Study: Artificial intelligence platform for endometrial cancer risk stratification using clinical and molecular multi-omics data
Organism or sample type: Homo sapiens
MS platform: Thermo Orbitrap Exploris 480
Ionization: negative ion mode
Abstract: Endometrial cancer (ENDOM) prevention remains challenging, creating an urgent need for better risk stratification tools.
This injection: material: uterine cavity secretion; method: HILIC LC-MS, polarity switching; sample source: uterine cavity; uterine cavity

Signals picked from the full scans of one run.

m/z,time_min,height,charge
359.125,5.70,2.2e6,1
256.094,5.70,5.0e5,-
315.135,5.70,2.9e5,-
197.057,5.70,2.7e5,-
175.072,5.70,2.4e5,-
306.040,5.72,9.2e5,1
225.991,5.72,7.5e5,-
221.035,5.72,5.6e5,-
204.009,5.72,4.7e5,-
267.110,5.72,3.3e5,-
504.087,5.72,2.7e5,1
247.014,5.73,5.5e5,-
286.023,5.73,2.5e5,-
102.056,5.75,2.1e6,1
207.051,5.75,1.0e6,1
149.046,5.75,5.8e5,-
146.046,5.75,3.4e5,-
167.108,5.75,2.6e5,-
191.056,5.76,2.9e5,-
370.162,5.76,2.6e5,1
114.020,5.78,6.8e5,-
125.018,5.78,6.0e5,-
205.083,5.78,3.6e5,-
232.083,5.79,6.5e5,1
405.055,5.79,3.1e5,-
158.010,5.80,2.2e6,1
115.004,5.80,1.1e6,-
185.020,5.80,3.3e5,-
242.078,5.80,2.9e5,-
518.102,5.81,2.8e6,1
415.184,5.81,1.2e6,1
114.020,5.81,7.5e5,-
279.099,5.81,5.8e5,1
540.084,5.81,5.2e5,1
187.098,5.82,1.5e6,1
378.104,5.83,3.1e6,1
327.087,5.83,5.8e5,1
207.045,5.83,3.6e5,1
395.205,5.85,3.8e5,1
307.067,5.85,2.8e5,-
321.083,5.86,1.1e6,1
241.012,5.86,4.7e5,-
599.305,5.86,3.9e5,1
78.919,5.86,2.8e5,-
103.040,5.87,1.3e6,-
345.109,5.87,1.3e6,1
377.136,5.87,1.1e6,1
73.030,5.87,7.3e5,-
572.115,5.87,4.1e5,1
230.013,5.87,3.2e5,-
336.060,5.88,1.6e6,1
257.130,5.88,9.7e5,1
264.073,5.88,4.8e5,-
595.142,5.88,3.2e5,-
462.093,5.88,2.6e5,-
116.929,5.89,2.7e6,-
224.057,5.89,1.6e6,1
359.125,5.89,7.4e5,1
117.929,5.89,3.3e5,-
134.895,5.90,2.7e6,-
75.009,5.90,2.1e6,-
312.002,5.90,2.1e6,1
194.906,5.90,1.4e6,-
193.036,5.90,1.0e6,1
136.892,5.90,7.6e5,-
247.014,5.90,7.3e5,-
122.000,5.90,5.5e5,-
167.021,5.90,5.5e5,-
246.978,5.90,3.7e5,-
377.060,5.90,3.5e5,-
236.953,5.90,3.4e5,-
603.030,5.90,3.3e5,-
272.994,5.90,3.1e5,-
315.042,5.90,3.1e5,-
507.087,5.90,3.1e5,-
394.005,5.90,3.0e5,-
305.045,5.90,2.9e5,-
135.895,5.90,2.8e5,-
216.051,5.91,3.7e5,-
302.052,5.91,3.7e5,-
287.089,5.91,3.4e5,-
236.078,5.92,6.6e5,-
152.002,5.92,5.1e5,-
195.992,5.92,3.7e5,-
350.109,5.92,3.6e5,-
409.979,5.92,2.4e5,-
327.976,5.93,1.8e6,1
103.040,5.93,1.3e6,-
365.932,5.93,4.0e5,-
145.062,5.93,3.3e5,-
225.099,5.93,3.0e5,-
278.088,5.93,2.5e5,-
213.017,5.95,6.5e5,-
165.019,5.95,5.2e5,-
87.009,5.96,1.5e6,-
290.088,5.96,1.5e6,1
184.098,5.96,9.7e5,1
233.948,5.96,5.0e5,-
271.904,5.96,2.5e5,-
124.007,5.98,1.6e6,-
521.102,5.98,7.8e5,1
227.067,5.98,5.3e5,-
352.868,6.00,3.0e5,-
350.870,6.01,9.1e5,-
646.799,6.01,3.3e5,-
726.746,6.01,3.1e5,1
294.903,6.02,3.4e6,1
392.880,6.02,3.2e6,1
141.017,6.02,2.6e6,-
87.009,6.02,2.4e6,1
408.911,6.02,1.2e6,1
310.934,6.02,9.3e5,-
506.889,6.02,8.6e5,1
73.030,6.02,7.7e5,-
99.009,6.02,7.2e5,-
742.778,6.02,5.2e5,1
492.855,6.02,5.1e5,-
546.824,6.02,4.3e5,-
309.040,6.02,2.4e5,-
588.834,6.04,2.1e6,1
352.945,6.04,1.8e6,1
686.811,6.04,1.7e6,1
103.040,6.04,1.4e6,-
490.857,6.04,1.4e6,-
254.968,6.04,1.1e6,1
116.072,6.04,9.0e5,-
450.922,6.04,8.7e5,1
784.788,6.04,8.3e5,1
644.801,6.04,6.2e5,-
142.975,6.04,5.8e5,-
604.866,6.04,5.5e5,1
448.847,6.04,4.4e5,-
840.755,6.04,4.0e5,1
824.723,6.04,3.8e5,1
924.700,6.04,3.5e5,-
548.899,6.04,3.3e5,-
215.974,6.04,3.2e5,-
882.766,6.04,2.8e5,-
112.015,6.04,2.4e5,-
233.984,6.05,1.1e6,-
159.030,6.05,1.1e6,-
482.014,6.05,5.0e5,1
324.016,6.05,5.0e5,-
579.992,6.05,4.8e5,-
539.270,6.05,4.7e5,2
677.969,6.05,3.3e5,-
548.822,6.05,2.4e5,-
376.067,6.06,3.6e5,-
111.031,6.06,2.8e5,-
490.781,6.06,2.8e5,2
259.130,6.06,2.7e5,-
130.051,6.07,1.8e6,-
413.064,6.07,3.6e5,-
215.044,6.07,3.5e5,-
100.934,6.07,3.3e5,-
617.861,6.07,3.0e5,-
186.017,6.08,2.5e6,1
75.009,6.08,1.8e6,-
79.957,6.08,8.4e5,-
203.974,6.08,5.7e5,-
80.965,6.08,5.2e5,-
385.689,6.08,4.0e5,2
421.907,6.08,3.9e5,-
323.930,6.08,3.4e5,-
136.007,6.08,3.0e5,-
99.009,6.09,6.0e5,-
185.057,6.09,5.9e5,-
175.025,6.09,4.6e5,-
559.058,6.09,4.3e5,1
158.995,6.09,3.7e5,-
539.284,6.09,3.2e5,-
260.047,6.09,3.1e5,-
472.037,6.09,2.7e5,-
131.046,6.10,2.4e5,-
74.025,6.11,2.9e6,-
103.040,6.11,1.1e6,-
434.081,6.11,4.5e5,-
715.838,6.11,3.2e5,-
182.970,6.14,9.0e5,-
145.014,6.14,8.6e5,-
257.066,6.14,4.7e5,-
280.947,6.14,3.6e5,-
306.076,6.14,3.5e5,-
211.084,6.14,3.5e5,-
245.054,6.14,3.0e5,-
150.042,6.15,1.3e6,-
190.037,6.15,3.8e5,-
253.057,6.15,2.8e5,-
158.939,6.15,2.5e5,-
162.042,6.15,2.4e5,-
275.065,6.16,2.8e6,1
287.076,6.16,2.0e6,-
168.018,6.16,1.8e6,-
265.995,6.16,1.7e6,1
145.062,6.16,9.4e5,-
363.972,6.16,8.3e5,-
337.078,6.16,8.1e5,-
187.109,6.16,7.3e5,1
461.949,6.16,4.5e5,-
241.094,6.16,4.3e5,-
219.002,6.16,3.5e5,-
200.056,6.16,3.1e5,-
423.994,6.16,3.0e5,-
298.114,6.16,2.6e5,-
305.930,6.16,2.5e5,-
216.028,6.17,1.1e6,-
72.009,6.17,6.9e5,-
174.017,6.17,4.9e5,-
351.961,6.17,3.7e5,-
166.062,6.17,3.3e5,-
321.961,6.17,2.8e5,-
559.926,6.17,2.7e5,-
103.040,6.18,1.5e6,1
228.039,6.19,2.1e6,-
112.052,6.19,1.0e6,-
299.088,6.19,9.4e5,-
253.984,6.19,4.0e5,-
757.859,6.19,3.7e5,-
855.836,6.19,2.9e5,-
561.904,6.19,2.7e5,-
156.984,6.19,2.5e5,-
288.072,6.19,2.4e5,-
225.099,6.20,6.6e5,-
659.881,6.20,3.3e5,-
267.993,6.20,2.8e5,-
115.004,6.24,3.1e6,1
128.035,6.24,8.9e5,-
72.009,6.24,5.5e5,-
250.937,6.24,2.7e5,-
71.014,6.25,1.5e6,-
225.062,6.26,1.2e6,1
252.892,6.26,7.4e5,-
334.838,6.26,5.0e5,-
229.120,6.26,2.8e5,-
224.166,6.26,2.5e5,-
87.009,6.27,2.0e6,1
236.861,6.27,1.2e6,-
103.040,6.27,1.2e6,-
71.014,6.27,9.7e5,-
177.041,6.27,7.5e5,-
99.009,6.27,7.4e5,-
114.980,6.27,5.6e5,-
199.002,6.27,3.3e5,-
432.815,6.27,2.5e5,-
173.093,6.28,2.1e6,-
129.019,6.28,1.6e6,1
75.009,6.29,1.8e6,-
244.083,6.29,1.4e6,1
262.093,6.29,5.6e5,-
381.152,6.29,4.4e5,-
98.061,6.29,2.8e5,-
339.141,6.29,2.6e5,-
103.004,6.30,5.7e5,-
406.076,6.30,4.8e5,-
415.016,6.30,2.5e5,-
87.009,6.31,1.9e6,1
195.063,6.31,6.3e5,-
437.081,6.31,3.7e5,-
101.024,6.33,3.0e6,1
146.082,6.33,2.1e6,1
103.040,6.33,1.3e6,-
170.046,6.33,4.1e5,-
236.957,6.33,3.3e5,-
220.119,6.34,1.5e6,1
377.060,6.34,4.6e5,1
154.051,6.34,2.6e5,-
315.042,6.35,3.1e6,1
101.025,6.35,2.3e6,1
383.120,6.35,4.6e5,1
145.051,6.35,3.4e5,-
248.973,6.35,2.8e5,-
316.532,6.35,2.8e5,-
100.040,6.35,2.7e5,-
318.083,6.35,2.6e5,-
195.036,6.35,2.5e5,-
201.125,6.36,8.7e5,1
376.119,6.36,8.0e5,1
414.074,6.36,2.5e5,-
103.004,6.37,9.6e5,-
172.002,6.37,6.3e5,-
289.104,6.37,2.9e5,-
238.859,6.37,2.8e5,-
138.971,6.37,2.5e5,-
164.039,6.38,5.7e5,-
73.030,6.40,3.7e6,-
118.023,6.40,6.4e5,-
240.038,6.40,3.9e5,-
165.005,6.40,3.5e5,-
280.104,6.40,2.9e5,-
282.146,6.40,2.5e5,-
172.958,6.40,2.4e5,-
131.035,6.41,7.2e5,-
230.067,6.41,2.9e5,-
501.217,6.41,2.6e5,2
122.025,6.44,1.2e6,1
159.078,6.44,6.4e5,-
341.109,6.44,4.8e5,-
99.009,6.45,2.2e6,1
145.062,6.45,1.1e6,-
166.015,6.45,1.1e6,1
252.952,6.45,9.8e5,-
113.024,6.45,9.5e5,-
188.057,6.45,6.8e5,1
221.067,6.45,6.8e5,-
154.975,6.45,4.5e5,-
212.093,6.45,2.8e5,-
369.028,6.45,2.5e5,-
331.072,6.46,4.5e5,1
211.084,6.47,3.9e5,-
302.076,6.48,2.8e5,-
243.039,6.49,1.5e6,-
647.215,6.49,1.4e6,1
280.995,6.49,1.4e6,-
189.088,6.49,5.1e5,-
246.013,6.49,4.8e5,-
378.972,6.49,4.4e5,-
336.961,6.49,3.3e5,-
147.030,6.50,2.8e6,1
122.025,6.50,8.2e5,-
404.999,6.50,4.8e5,-
320.930,6.50,4.0e5,-
367.043,6.50,2.5e5,-
128.035,6.51,3.4e6,1
193.035,6.51,1.9e6,1
103.004,6.51,1.7e6,-
315.071,6.51,6.8e5,1
237.124,6.51,2.7e5,-
84.045,6.51,2.5e5,-
88.040,6.52,3.4e6,-
126.905,6.52,2.4e6,-
114.020,6.52,2.0e6,1
124.007,6.52,1.3e6,-
103.040,6.52,1.3e6,-
75.009,6.52,1.3e6,-
130.051,6.54,2.9e6,1
288.060,6.54,2.1e6,1
313.113,6.54,1.4e6,1
156.030,6.54,9.1e5,1
101.072,6.54,5.0e5,-
309.974,6.54,4.4e5,-
211.997,6.54,4.0e5,-
109.041,6.55,7.6e5,-
112.040,6.55,5.8e5,-
78.959,6.55,5.7e5,-
146.059,6.55,5.1e5,-
147.066,6.55,4.8e5,-
145.068,6.55,3.8e5,-
396.022,6.55,3.4e5,-
125.036,6.55,2.7e5,-
418.016,6.55,2.6e5,-
217.047,6.55,2.5e5,-
113.036,6.56,7.9e5,-
572.080,6.56,5.5e5,1
727.399,6.56,3.0e5,1
131.046,6.57,3.0e6,1
338.087,6.57,1.9e6,1
380.059,6.57,9.1e5,1
257.078,6.57,3.5e5,-
168.078,6.57,3.1e5,-
93.046,6.58,1.5e6,1
241.093,6.59,5.3e5,-
135.981,6.59,4.6e5,-
88.040,6.60,1.6e6,-
267.072,6.60,1.1e6,1
297.061,6.60,9.5e5,1
110.072,6.60,8.7e5,1
137.036,6.60,7.9e5,-
247.034,6.60,5.6e5,-
253.050,6.60,4.5e5,-
261.073,6.60,3.7e5,-
197.033,6.60,3.2e5,-
369.099,6.60,2.4e5,-
192.018,6.61,1.1e6,1
78.959,6.61,9.5e5,-
347.088,6.61,6.8e5,1
155.060,6.61,5.2e5,-
96.970,6.61,5.2e5,-
201.099,6.61,3.9e5,-
136.052,6.61,3.4e5,-
243.062,6.61,3.3e5,-
289.995,6.61,2.9e5,-
112.052,6.63,5.6e5,-
102.020,6.63,5.1e5,-
316.039,6.63,2.8e5,-
115.004,6.65,1.6e6,1
281.087,6.65,7.5e5,-
231.060,6.65,3.0e5,-
322.113,6.66,8.8e5,1
251.961,6.66,7.8e5,-
331.114,6.66,7.0e5,-
272.087,6.66,6.5e5,-
253.958,6.66,4.4e5,-
278.929,6.66,3.4e5,-
224.804,6.66,3.2e5,-
269.983,6.66,3.0e5,-
189.013,6.66,2.9e5,-
126.905,6.67,1.8e6,-
262.955,6.67,4.5e5,-
344.958,6.67,3.1e5,-
266.005,6.68,3.5e6,1
